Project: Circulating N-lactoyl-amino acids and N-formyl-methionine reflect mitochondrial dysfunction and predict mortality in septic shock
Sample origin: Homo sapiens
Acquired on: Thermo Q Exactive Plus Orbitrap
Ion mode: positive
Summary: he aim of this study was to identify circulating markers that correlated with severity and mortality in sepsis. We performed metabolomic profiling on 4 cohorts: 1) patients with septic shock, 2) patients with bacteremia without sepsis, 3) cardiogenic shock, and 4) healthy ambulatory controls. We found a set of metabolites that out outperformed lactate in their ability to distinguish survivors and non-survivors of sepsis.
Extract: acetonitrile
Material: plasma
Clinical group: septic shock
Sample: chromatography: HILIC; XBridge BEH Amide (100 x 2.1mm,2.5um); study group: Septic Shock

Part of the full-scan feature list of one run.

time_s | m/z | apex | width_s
116 | 123.055 | 2.2e6 | 4
118 | 144.085 | 3.6e6 | 6
119 | 225.069 | 4.2e6 | 14
120 | 818.223 | 2.3e6 | 19
122 | 143.082 | 6.7e7 | 12
122 | 301.060 | 3.6e7 | 19
122 | 201.135 | 2.3e6 | 12
123 | 185.128 | 2.0e7 | 12
126 | 286.122 | 2.8e6 | 12
131 | 484.083 | 9.5e6 | 26
131 | 576.223 | 8.1e6 | 34
131 | 138.091 | 3.4e6 | 12
132 | 524.371 | 8.1e6 | 26
132 | 257.132 | 2.7e6 | 12
136 | 522.356 | 1.0e7 | 25
137 | 153.066 | 3.7e7 | 15
137 | 154.069 | 2.8e6 | 15
137 | 485.086 | 2.2e6 | 27
138 | 520.340 | 1.2e7 | 25
138 | 486.079 | 3.2e6 | 27
139 | 496.340 | 4.6e7 | 26
139 | 316.248 | 5.1e6 | 27
139 | 300.147 | 4.6e6 | 13
140 | 183.113 | 6.9e6 | 12
140 | 136.039 | 2.5e6 | 11
144 | 494.324 | 2.6e6 | 25
145 | 168.113 | 5.3e6 | 8
145 | 230.085 | 2.5e6 | 12
147 | 328.187 | 9.8e6 | 14
148 | 360.101 | 8.0e6 | 25
149 | 315.149 | 1.0e7 | 12
149 | 314.233 | 9.4e6 | 23
153 | 174.113 | 3.6e6 | 12
154 | 228.069 | 4.1e6 | 23
157 | 121.072 | 3.5e6 | 10
160 | 490.139 | 8.6e6 | 26
161 | 318.170 | 1.3e7 | 11
161 | 507.166 | 1.0e7 | 27
161 | 358.259 | 2.5e6 | 21
162 | 167.093 | 1.4e7 | 14
